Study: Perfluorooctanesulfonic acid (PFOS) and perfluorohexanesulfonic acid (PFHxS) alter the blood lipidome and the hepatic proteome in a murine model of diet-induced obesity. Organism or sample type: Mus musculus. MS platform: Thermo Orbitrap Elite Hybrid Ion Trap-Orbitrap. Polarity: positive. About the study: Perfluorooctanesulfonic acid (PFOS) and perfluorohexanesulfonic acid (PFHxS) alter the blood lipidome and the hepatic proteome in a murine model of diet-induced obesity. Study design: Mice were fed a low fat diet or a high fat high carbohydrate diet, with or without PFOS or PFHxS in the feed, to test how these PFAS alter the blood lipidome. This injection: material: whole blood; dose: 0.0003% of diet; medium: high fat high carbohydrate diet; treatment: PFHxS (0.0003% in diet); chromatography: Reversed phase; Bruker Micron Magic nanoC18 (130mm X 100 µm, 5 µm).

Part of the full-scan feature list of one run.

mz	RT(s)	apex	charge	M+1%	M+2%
435.235	2055	2.4e3	-	-	-
392.288	2055	2.3e3	-	-	-
459.078	2055	1.4e3	-	-	-
365.230	2055	1.3e3	-	-	-
399.005	2055	1.2e3	-	-	-
385.293	2055	9.9e2	-	-	-
540.146	2055	9.4e2	-	-	-
382.101	2055	9.3e2	-	-	-
383.241	2055	9.3e2	-	-	-
456.120	2055	8.7e2	-	-	-
431.277	2057	7.0e3	1	23	-
391.209	2057	2.0e3	-	-	-
393.225	2057	2.0e3	-	-	-
558.419	2057	1.7e3	-	-	-
541.393	2057	1.4e3	-	-	-
583.254	2057	1.3e3	-	-	-
413.007	2057	1.1e3	-	-	-
592.372	2057	1.1e3	-	-	-
531.129	2059	1.3e4	1	29	-
365.170	2059	1.3e4	-	-	-
563.375	2059	5.5e3	1	27	-
481.157	2059	1.4e3	-	-	-
924.267	2064	8.8e3	1	84	62
889.230	2064	4.6e3	1	64	51
742.493	2064	3.8e3	-	-	-
596.143	2064	3.5e3	-	-	-
850.249	2064	2.7e3	1	78	57
437.235	2064	1.5e3	-	-	-
751.479	2064	1.3e3	-	-	-
736.431	2064	1.1e3	-	-	-
405.166	2064	9.9e2	-	-	-
620.290	2064	8.7e2	-	-	-
678.418	2064	8.3e2	-	-	-
703.422	2066	3.3e3	-	-	-
451.230	2066	1.8e3	-	-	-
566.247	2066	1.8e3	-	-	-
787.522	2066	1.7e3	-	-	-
587.326	2066	1.6e3	-	-	-
480.213	2066	1.3e3	-	-	-
733.467	2066	1.1e3	-	-	-
394.083	2066	1.1e3	-	-	-
556.172	2070	2.3e4	1	28	-
537.149	2070	1.1e4	1	33	-
615.138	2070	6.5e3	1	45	34
441.152	2070	3.6e3	-	-	-
747.448	2070	3.5e3	-	-	-
631.352	2070	2.2e3	-	-	-
874.571	2070	2.1e3	-	-	-
879.527	2070	1.3e3	-	-	-
550.217	2070	1.3e3	-	-	-
932.222	2070	1.2e3	-	-	-
815.212	2070	1.2e3	-	-	-
619.096	2070	1.1e3	-	-	-
389.305	2070	1.0e3	-	-	-
570.420	2070	1.0e3	-	-	-
791.474	2071	3.0e3	1	52	-
501.086	2071	2.9e3	1	42	-
675.378	2071	2.2e3	-	-	-
609.307	2071	2.1e3	-	-	-
835.500	2071	2.0e3	1	58	-
427.068	2071	1.6e3	-	-	-
785.412	2071	1.4e3	-	-	-
763.430	2071	1.3e3	-	-	-
399.046	2071	1.2e3	-	-	-
544.105	2071	1.2e3	-	-	-
372.311	2071	1.1e3	-	-	-
713.429	2071	1.1e3	-	-	-
616.177	2071	1.0e3	-	-	-
569.313	2071	1.0e3	-	-	-
491.068	2071	1.0e3	-	-	-
531.349	2071	1.0e3	-	-	-
667.427	2071	1.0e3	-	-	-
580.123	2071	9.6e2	-	-	-
613.339	2071	9.4e2	-	-	-
449.287	2071	9.2e2	-	-	-
415.087	2074	3.5e3	-	-	-
702.497	2074	2.0e3	1	52	-
741.385	2074	1.8e3	-	-	-
615.370	2074	1.8e3	-	-	-
658.471	2074	1.8e3	-	-	-
375.214	2074	1.8e3	-	-	-
370.314	2074	1.8e3	-	-	-
707.453	2074	1.5e3	-	-	-
405.261	2074	1.5e3	-	-	-
536.201	2074	1.4e3	-	-	-
614.446	2074	1.4e3	-	-	-
663.427	2074	1.3e3	-	-	-
675.438	2074	1.3e3	-	-	-
681.441	2074	1.1e3	-	-	-
918.598	2074	1.1e3	-	-	-
575.375	2074	1.1e3	-	-	-
719.464	2074	1.1e3	-	-	-
542.324	2074	1.1e3	-	-	-
473.057	2074	1.0e3	-	-	-
406.351	2074	7.9e2	-	-	-
659.396	2076	3.2e3	-	-	-
830.545	2076	2.9e3	-	-	-
473.271	2076	2.7e3	-	-	-
539.145	2076	2.6e3	-	-	-
475.287	2076	1.6e3	-	-	-
381.225	2076	1.5e3	-	-	-
565.282	2076	1.4e3	-	-	-
699.470	2076	1.2e3	-	-	-
373.081	2078	7.7e3	-	-	-
368.103	2078	2.6e3	-	-	-
614.385	2078	1.4e3	-	-	-
568.228	2078	1.3e3	-	-	-
369.125	2078	1.2e3	-	-	-
558.170	2080	2.4e3	-	-	-
746.523	2080	1.8e3	-	-	-
748.451	2080	1.5e3	-	-	-
417.282	2080	1.4e3	-	-	-
407.233	2080	1.1e3	-	-	-
530.139	2080	9.4e2	-	-	-
504.118	2083	1.6e4	1	30	-
487.323	2083	1.2e3	-	-	-
361.266	2083	1.2e3	-	-	-
567.047	2083	9.7e2	-	-	-
620.290	2083	8.1e2	-	-	-
611.247	2085	1.1e4	1	37	-
451.259	2085	1.8e3	-	-	-
637.107	2085	1.1e3	-	-	-
813.519	2085	1.1e3	-	-	-
929.223	2087	2.9e3	1	80	-
583.253	2087	2.2e3	-	-	-
383.026	2087	1.2e3	-	-	-
928.265	2089	1.4e3	-	-	-
581.103	2089	1.4e3	-	-	-
449.167	2090	2.2e4	1	16	-
443.150	2090	9.0e3	1	26	-
350.145	2090	6.3e3	-	-	-
387.088	2090	2.5e3	-	-	-
416.196	2090	1.4e3	-	-	-
519.202	2090	1.1e3	-	-	-
416.069	2090	1.0e3	-	-	-
435.134	2093	3.2e3	-	-	-
561.359	2093	1.6e3	-	-	-
518.322	2093	1.0e3	-	-	-
630.349	2093	9.9e2	-	-	-
657.365	2093	8.6e2	-	-	-
492.051	2097	2.7e3	-	-	-
652.393	2097	2.6e3	-	-	-
660.906	2097	2.2e3	2	45	-
608.367	2097	1.9e3	2	55	-
586.354	2097	1.8e3	-	-	-
672.399	2097	1.6e3	-	-	-
669.419	2097	1.2e3	-	-	-
616.881	2097	1.2e3	2	93	-
605.858	2097	1.1e3	-	-	-
696.388	2097	8.8e2	-	-	-
425.157	2100	2.5e4	1	19	-
489.302	2100	2.3e3	-	-	-
393.014	2100	2.2e3	-	-	-
931.221	2100	2.0e3	-	-	-
630.380	2100	1.9e3	2	83	-
674.406	2100	1.6e3	2	93	-
704.425	2100	1.4e3	2	111	-
691.433	2100	1.3e3	-	-	-
384.329	2100	1.3e3	-	-	-
396.976	2100	1.1e3	-	-	-
441.104	2100	1.1e3	-	-	-
650.386	2100	1.1e3	-	-	-
448.099	2100	1.1e3	-	-	-
421.317	2100	1.1e3	-	-	-
501.076	2100	1.0e3	-	-	-
580.104	2100	9.5e2	-	-	-
543.098	2100	9.3e2	-	-	-
525.287	2100	9.2e2	-	-	-
696.419	2101	1.7e3	-	-	-
693.910	2101	1.6e3	2	76	-
353.344	2101	1.6e3	-	-	-
638.893	2101	1.5e3	-	-	-
715.924	2101	1.4e3	-	-	-
383.168	2101	1.4e3	-	-	-
652.362	2101	1.3e3	-	-	-
713.446	2101	1.2e3	-	-	-
355.533	2101	1.1e3	-	-	-
663.384	2101	9.6e2	-	-	-
358.248	2101	8.3e2	-	-	-
532.112	2104	5.0e3	-	-	-
577.101	2104	2.9e3	-	-	-
397.275	2104	2.3e3	-	-	-
671.897	2104	1.9e3	-	-	-
393.210	2104	1.9e3	-	-	-
504.344	2104	1.6e3	-	-	-
627.870	2104	1.6e3	-	-	-
443.298	2104	1.5e3	-	-	-
481.261	2104	1.3e3	-	-	-
674.376	2104	1.0e3	-	-	-
649.884	2106	1.9e3	-	-	-
359.158	2106	1.7e3	-	-	-
660.164	2106	1.5e3	-	-	-
564.106	2106	1.4e3	-	-	-
652.895	2106	1.3e3	-	-	-
353.231	2106	1.3e3	-	-	-
658.913	2106	1.2e3	-	-	-
737.937	2106	1.2e3	-	-	-
726.945	2106	1.2e3	-	-	-
365.105	2106	1.1e3	-	-	-
564.342	2106	1.1e3	-	-	-
